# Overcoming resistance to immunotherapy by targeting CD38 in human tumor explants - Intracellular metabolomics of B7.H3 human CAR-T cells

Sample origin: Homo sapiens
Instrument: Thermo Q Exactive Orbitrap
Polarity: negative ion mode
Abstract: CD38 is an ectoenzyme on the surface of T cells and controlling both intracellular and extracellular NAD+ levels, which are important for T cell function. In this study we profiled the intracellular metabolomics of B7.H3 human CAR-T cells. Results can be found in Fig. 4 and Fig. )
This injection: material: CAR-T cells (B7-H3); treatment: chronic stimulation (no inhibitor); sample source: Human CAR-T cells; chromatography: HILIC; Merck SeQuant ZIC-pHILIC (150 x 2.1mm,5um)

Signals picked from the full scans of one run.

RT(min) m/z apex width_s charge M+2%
8.90 115.003 2.1e7 7 1 1
8.90 87.009 6.2e6 13 - -
8.90 144.006 2.3e6 13 - -
8.92 180.991 7.2e6 9 1 31
8.92 292.072 4.9e6 10 1 29
8.92 214.996 4.8e6 13 1 41
8.92 242.079 4.2e6 10 1 -
8.92 72.943 3.5e6 10 - -
8.94 161.009 4.5e6 14 1 -
8.94 128.035 4.1e6 22 - -
8.96 129.019 8.9e6 6 - -
8.96 163.073 4.6e6 12 - -
8.98 70.946 2.6e6 9 - -
9.02 231.062 9.2e6 9 1 -
9.02 72.943 4.3e6 13 - -
9.06 70.946 3.0e6 8 - -
9.08 88.988 2.6e6 15 - -
9.12 75.009 2.4e6 10 - -
9.17 165.040 8.3e8 10 1 1
9.17 129.019 1.5e7 16 - -
9.17 135.030 7.4e6 10 - -
9.17 191.036 7.0e6 8 1 4
9.17 130.889 2.4e6 8 1 42
9.17 286.911 2.4e6 6 - -
9.17 128.892 2.3e6 8 - -
9.17 84.009 2.1e6 10 - -
9.19 269.013 4.1e7 6 1 3
9.19 96.970 3.6e7 12 1 38
9.19 268.017 1.0e7 6 - -
9.19 208.934 6.7e6 8 - -
9.19 92.928 4.3e6 8 - -
9.19 319.006 3.5e6 7 1 46
9.19 94.925 3.5e6 8 - -
9.19 210.931 2.6e6 7 - -
9.21 215.032 6.5e7 8 1 33
9.21 339.074 2.8e7 7 1 2
9.21 353.089 9.4e6 7 1 -
9.21 338.077 7.3e6 7 - -
9.21 346.991 5.7e6 6 1 -
9.21 352.093 2.3e6 7 - -
9.21 443.047 2.1e6 6 - -
9.23 161.009 8.2e6 8 1 -
9.23 337.058 6.4e6 6 1 -
9.23 343.042 4.1e6 7 1 -
9.23 365.053 4.1e6 8 1 -
9.23 235.045 3.3e6 9 1 -
9.23 323.062 3.3e6 8 1 -
9.23 174.040 3.0e6 7 - -
9.23 99.009 3.0e6 12 1 -
9.23 89.024 2.9e6 12 - -
9.23 261.061 2.1e6 12 - -
9.25 170.833 1.5e7 5 - -
9.25 173.009 1.4e7 9 1 -
9.25 87.009 8.7e6 7 - -
9.25 168.836 8.6e6 5 - -
9.25 172.830 8.0e6 5 - -
9.25 162.839 7.9e6 5 - -
9.25 160.842 7.7e6 5 - -
9.25 197.808 6.8e6 10 - -
9.25 195.810 5.1e6 10 - -
9.25 353.053 3.9e6 6 - -
9.25 142.998 3.6e6 12 - -
9.25 199.805 3.4e6 9 - -
9.25 174.828 2.6e6 6 - -
9.25 164.836 2.4e6 5 - -
9.25 155.994 2.3e6 7 - -
9.25 245.030 2.1e6 12 - -
9.27 226.996 2.2e7 9 1 31
9.27 134.894 2.4e6 9 - -
9.29 203.020 3.2e6 8 1 10
9.35 145.062 1.9e7 12 1 1
9.37 101.024 2.4e6 13 - -
9.42 175.016 2.8e6 10 - -
9.44 124.007 2.2e7 14 1 4
9.44 367.051 9.0e6 24 1 3
9.46 375.037 4.2e6 12 1 -
9.48 174.017 5.7e6 15 - -
9.48 131.046 3.0e6 12 1 -
9.50 175.024 4.4e8 14 1 1
9.50 359.042 1.9e7 10 1 3
9.50 351.056 9.8e6 12 1 4
9.50 317.032 5.7e6 13 1 3
9.50 358.046 5.0e6 9 - -
9.50 278.998 4.4e6 16 1 4
9.52 115.003 1.2e7 13 1 1
9.60 261.072 4.9e6 12 1 -
9.64 362.036 2.2e6 21 - -
9.67 186.004 6.7e6 14 1 -
9.69 421.096 5.4e6 10 1 4
9.69 114.019 2.1e6 14 - -
9.71 94.980 1.7e7 7 - -
9.73 273.025 4.8e6 13 1 3
9.75 243.014 1.2e7 13 1 1
9.83 94.980 1.8e7 9 - -
9.83 214.048 4.3e6 13 1 -
9.87 94.980 1.6e7 7 - -
9.93 309.080 2.9e6 15 1 5
9.95 306.076 4.3e6 14 1 4
9.97 174.040 9.8e6 12 1 -
9.98 146.046 6.2e7 10 1 1
9.98 152.059 9.3e6 10 - -
9.98 128.035 7.8e6 12 1 -
9.98 102.056 3.2e6 10 1 -
9.98 168.027 2.7e6 12 1 -
10.04 175.024 2.8e7 5 1 -
10.12 94.980 1.9e7 14 - -
10.12 132.030 1.9e7 10 1 1
10.12 137.040 9.9e6 10 - -
10.12 435.078 5.8e6 15 1 5
10.12 160.025 2.8e6 28 - -
10.16 75.009 3.7e6 13 - -
10.18 426.022 2.3e6 13 1 -
10.20 171.006 9.6e6 9 1 -
10.22 277.056 8.3e6 22 1 2
10.24 337.106 5.8e6 12 1 -
10.29 164.056 5.5e7 16 1 1
10.29 351.102 2.8e6 10 1 -
10.29 268.030 2.6e6 15 - -
10.29 186.038 2.2e6 16 1 -
10.31 94.980 1.9e7 13 - -
10.31 96.970 2.8e6 13 - -
10.35 364.069 3.7e6 17 1 2
10.37 87.009 8.3e6 8 - -
10.41 117.019 2.9e6 10 1 -
10.49 99.008 5.3e6 15 - -
10.51 111.008 7.1e6 12 - -
10.53 165.040 5.4e6 23 1 -
10.54 427.053 1.9e7 15 1 4
10.54 87.008 1.7e7 10 1 1
10.54 401.057 1.5e7 20 1 4
10.54 383.046 1.4e7 21 1 3
10.54 101.024 1.2e7 12 1 1
10.54 419.067 6.2e6 17 1 -
10.56 191.019 8.9e7 22 1 1
10.56 409.043 5.7e7 16 1 4
10.56 209.030 2.1e7 21 1 2
10.56 408.046 1.4e7 15 - -
10.56 390.036 1.1e7 16 - -
10.56 99.009 5.0e6 9 1 -
10.56 426.057 4.7e6 16 - -
10.58 147.030 6.1e7 21 1 1
10.58 129.019 4.9e7 21 1 1
10.58 391.032 4.6e7 16 1 3
10.58 111.008 9.4e6 14 1 4
10.58 85.029 3.7e6 12 - -
10.58 294.993 2.6e6 25 - -
10.64 94.980 2.1e7 21 - -
10.64 101.024 1.1e7 5 - -
10.64 407.027 5.7e6 12 1 -
10.64 425.037 3.2e6 13 1 -
10.66 99.009 3.8e6 7 - -
10.66 207.014 2.7e6 12 1 -
10.68 87.009 1.4e7 10 - -
10.68 163.024 3.1e6 16 1 -
10.70 94.980 2.0e7 18 - -
10.70 239.016 3.4e6 10 1 9
10.72 247.030 3.1e6 12 - -
10.86 96.969 1.2e7 19 - -
10.86 103.003 2.1e6 9 - -
10.87 172.025 3.7e6 11 1 -
10.89 128.035 7.9e6 12 1 -
10.91 105.019 1.6e7 7 - -
10.91 179.056 1.5e7 11 1 -
10.93 365.053 2.4e6 8 1 -
10.95 177.004 3.3e6 14 1 -
10.97 105.019 1.8e7 7 1 1
10.97 133.014 1.3e7 9 1 -
10.97 243.062 2.3e6 12 1 -
10.99 505.988 8.6e6 13 1 4
10.99 345.057 6.2e6 12 1 4
10.99 273.072 4.9e6 12 1 2
11.15 75.009 2.1e6 8 - -
11.19 407.027 2.5e6 9 1 -
11.21 393.011 4.7e6 10 1 -
11.23 136.033 8.3e6 7 - -
11.28 423.022 2.4e8 15 1 4
11.28 135.030 2.4e8 20 1 1
11.28 422.026 5.9e7 15 - -
11.28 437.018 4.4e6 13 1 3
11.28 228.996 2.1e6 33 1 -
11.30 207.014 5.5e7 15 1 2
11.30 415.036 3.3e6 15 1 -
11.32 310.988 3.8e6 29 - -
11.34 94.980 2.2e7 34 - -
11.38 351.037 2.7e6 22 - -
11.40 156.030 2.4e6 23 1 -
11.40 105.019 2.2e6 8 - -
11.46 105.019 3.0e6 8 1 -
11.50 388.965 2.4e6 22 1 -
11.61 94.980 2.0e7 14 1 -
11.61 335.042 2.5e6 14 1 -
11.65 204.999 2.2e6 15 1 -
11.67 335.006 2.8e6 9 1 4
11.69 94.980 1.8e7 5 1 -
11.69 118.998 9.2e6 11 1 1
11.71 149.009 2.8e6 9 1 -
11.73 94.980 1.8e7 12 - -
11.77 201.004 4.4e6 19 1 2
11.85 362.084 2.1e6 13 1 -
11.89 313.004 2.3e7 8 1 3
11.89 390.981 7.1e6 7 1 5
11.89 312.007 5.6e6 7 - -
11.91 88.988 1.0e7 4 - -
11.91 165.040 8.9e6 11 1 1
11.91 209.030 4.9e6 9 1 2
12.01 307.011 3.7e6 9 1 3
12.01 617.153 2.1e6 12 1 10
12.03 148.954 5.7e6 11 1 3
12.03 209.976 4.7e6 18 - -
12.03 110.970 2.1e6 12 - -
12.05 220.939 2.4e7 11 1 3
12.05 210.972 1.8e7 18 - -
12.05 298.916 1.7e7 7 - -
12.05 282.956 4.4e6 8 - -
12.05 376.894 3.6e6 7 1 10
12.05 132.995 2.4e6 11 1 -
12.07 88.988 1.2e8 6 1 1
12.08 290.946 2.8e6 18 1 -
12.10 94.980 2.1e7 19 - -
12.10 270.938 1.1e7 18 - -
12.10 289.948 4.1e6 18 1 3
12.10 269.942 2.8e6 18 - -
12.12 288.949 3.7e7 18 - -
12.12 287.953 9.0e6 18 - -
12.12 366.927 7.2e6 20 1 9
12.12 200.965 3.6e6 15 - -
12.14 348.916 3.2e6 19 1 9
12.14 198.954 2.1e6 24 - -
12.22 96.960 1.0e7 5 - -
12.26 94.980 1.8e7 30 - -
12.26 194.927 5.0e6 5 - -
12.26 252.914 2.9e6 7 - -
12.26 216.909 2.1e6 8 - -
12.32 372.971 8.7e6 9 1 5
12.32 294.993 6.2e6 11 1 3
12.32 173.009 2.4e6 12 1 -
12.32 371.974 2.1e6 11 - -
12.34 191.019 4.7e7 14 1 1
12.34 111.008 3.3e6 14 1 -
12.34 129.019 2.2e6 18 1 -
12.54 321.046 2.7e6 12 1 3
12.68 94.980 1.6e7 10 - -
12.82 319.030 2.5e6 23 1 3
12.84 94.980 1.6e7 26 - -
13.17 116.983 2.5e7 27 1 1
13.37 94.980 1.5e7 20 - -
13.45 189.004 1.3e7 11 1 2
13.59 142.998 2.2e6 12 1 -
13.65 347.025 7.3e6 14 1 3
13.65 140.983 2.3e6 15 1 -
13.78 127.003 4.5e6 13 1 1
13.90 131.082 2.3e6 21 - -
13.92 173.104 1.3e7 21 1 -
14.00 94.980 1.6e7 38 1 -
14.00 172.958 8.0e6 225 - -
14.00 183.112 4.1e6 21 - -
14.00 154.947 2.5e6 225 - -
14.25 194.906 6.2e6 29 - -
14.27 272.883 2.7e6 24 - -
14.71 94.980 1.5e7 23 - -
14.81 194.905 1.6e7 29 - -
14.81 272.883 7.6e6 29 - -
14.81 195.905 2.8e6 27 1 3
14.89 94.980 1.5e7 15 - -
15.27 94.980 1.4e7 23 - -
15.53 94.980 1.3e7 7 - -
16.18 94.980 1.3e7 5 - -
16.48 94.980 1.4e7 16 - -
16.58 232.924 2.8e6 207 - -
16.62 94.980 1.4e7 12 - -
16.84 94.980 1.3e7 4 - -
16.88 94.980 2.3e7 12 - -
16.88 96.970 2.7e6 23 - -
17.08 100.985 6.4e6 6 - -
17.20 140.978 1.1e7 5 - -
17.32 140.978 2.1e7 7 - -
17.39 140.978 2.5e7 8 - -
17.43 156.955 2.1e6 35 - -
17.45 864.720 5.9e6 30 1 -
17.45 838.394 3.4e6 25 3 -
17.45 601.805 2.2e6 25 - -
17.47 268.924 1.3e8 47 - -
17.47 654.788 9.1e6 32 - -
17.47 480.852 7.5e6 37 - -
17.47 707.772 3.6e6 22 - -
17.47 845.727 3.5e6 30 - -
17.47 683.776 3.5e6 25 - -
17.47 749.764 3.2e6 16 - -
17.47 932.695 2.4e6 34 - -
17.49 162.960 2.8e8 55 1 -
17.49 368.383 1.3e7 35 - -
17.49 96.988 7.7e6 55 - -
17.49 508.834 2.9e6 37 - -
17.51 789.406 1.3e7 31 - -
17.51 767.415 1.0e7 31 - -
17.51 696.772 7.0e6 29 - -
17.51 230.935 4.8e6 52 - -
17.51 825.395 2.5e6 26 - -
17.51 548.827 2.1e6 34 - -
17.53 347.885 1.4e8 37 1 -
17.53 166.957 3.3e7 56 - -
17.53 560.316 7.2e6 32 - -
17.53 336.900 5.2e6 38 - -
17.53 878.211 4.7e6 32 2 -
17.53 860.718 2.6e6 31 - -
17.53 270.928 2.4e6 50 - -
17.53 454.351 2.3e6 39 - -
17.53 245.958 2.1e6 25 - -
17.54 144.975 2.2e7 42 - -
17.54 314.899 1.3e7 37 - -
17.54 80.012 1.1e7 26 - -
17.54 683.441 1.0e7 31 - -
17.54 666.280 9.1e6 32 1 -
17.54 272.921 7.6e6 52 - -
17.54 866.720 4.1e6 30 - -
17.54 205.965 3.9e6 24 - -
17.54 754.419 3.9e6 24 - -
17.54 732.426 3.7e6 7 3 -
17.54 931.192 3.7e6 27 - -
17.54 813.736 3.5e6 24 - -
17.54 760.756 3.4e6 29 1 -
17.54 909.369 2.5e6 18 - -
17.56 100.985 7.1e7 48 1 -
17.56 559.814 4.1e7 33 - -
17.56 579.810 2.2e7 35 - -
17.56 652.789 1.0e7 37 - -
17.56 719.264 1.0e7 32 1 -
17.56 739.259 8.5e6 31 - -
17.56 772.247 7.3e6 34 2 -
17.56 377.901 6.2e6 19 - -
17.56 909.035 3.2e6 14 - -
17.56 719.096 3.2e6 26 - -
17.56 826.731 2.8e6 34 - -
17.56 384.875 2.3e6 19 - -
17.56 183.983 2.3e6 29 - -
17.56 483.865 2.3e6 17 - -
17.56 944.358 2.2e6 25 - -
17.56 692.784 2.2e6 33 - -
17.58 950.689 1.1e7 31 1 -
17.58 758.756 7.1e6 31 - -
17.58 825.228 6.6e6 31 2 -
17.58 792.243 5.4e6 32 - -
17.58 898.707 4.0e6 29 - -
17.58 162.966 2.1e6 34 - -
17.60 184.967 2.9e7 56 1 -
17.60 983.674 8.5e6 30 1 -
17.60 613.299 8.4e6 35 - -
17.60 970.685 5.5e6 33 - -
17.60 161.976 3.0e6 23 - -
17.60 979.345 2.8e6 27 - -
17.60 134.973 2.1e6 54 - -
17.62 718.762 7.1e7 33 - -
17.62 632.793 5.0e7 33 1 -
17.62 348.387 1.2e7 35 - -
17.62 547.826 4.4e6 35 - -
17.62 966.013 4.1e6 30 - -
17.62 951.191 3.4e6 22 2 -
17.62 895.704 3.2e6 21 - -
17.62 790.074 2.6e6 23 - -
17.62 79.865 2.2e6 34 - -
17.62 768.084 2.1e6 17 - -
17.64 367.881 1.4e8 37 1 -
17.64 685.777 5.1e7 33 - -
17.64 771.745 3.6e7 32 - -
17.64 844.724 2.2e7 32 - -
17.64 877.710 1.9e7 32 - -
17.64 908.706 1.4e7 33 - -
17.64 732.093 1.1e7 32 - -
17.64 873.380 1.0e7 26 - -
17.64 526.827 9.5e6 34 - -
17.64 895.370 8.3e6 31 1 -
17.64 789.740 4.2e6 15 - -
17.64 825.061 3.9e6 24 - -
17.64 417.894 3.9e6 19 - -
17.64 860.384 3.8e6 30 - -
17.64 767.750 3.3e6 31 - -
17.64 228.943 2.2e6 52 - -
17.64 746.755 2.1e6 24 - -
17.66 400.867 3.5e8 37 - -
17.66 334.895 2.6e8 47 - -
17.66 612.797 1.1e8 35 - -
17.66 122.967 7.8e7 56 - -
17.66 506.831 7.5e7 37 - -
17.66 665.779 5.5e7 32 - -
17.66 738.758 4.4e7 32 1 -
17.66 140.978 2.7e7 19 - -
17.66 897.705 1.7e7 33 - -
17.66 453.849 1.5e7 35 - -
17.66 802.738 1.3e7 30 - -
17.66 838.060 1.2e7 29 - -
17.66 754.085 1.1e7 30 - -
17.66 860.049 9.8e6 31 - -
17.66 311.929 8.2e6 21 - -
17.66 633.295 7.4e6 37 2 -
17.66 271.937 5.7e6 24 - -
17.66 898.208 4.5e6 31 - -
17.66 560.816 4.0e6 34 - -
17.66 803.071 3.9e6 27 - -
17.66 614.801 3.1e6 34 - -
17.66 648.118 2.7e6 22 - -
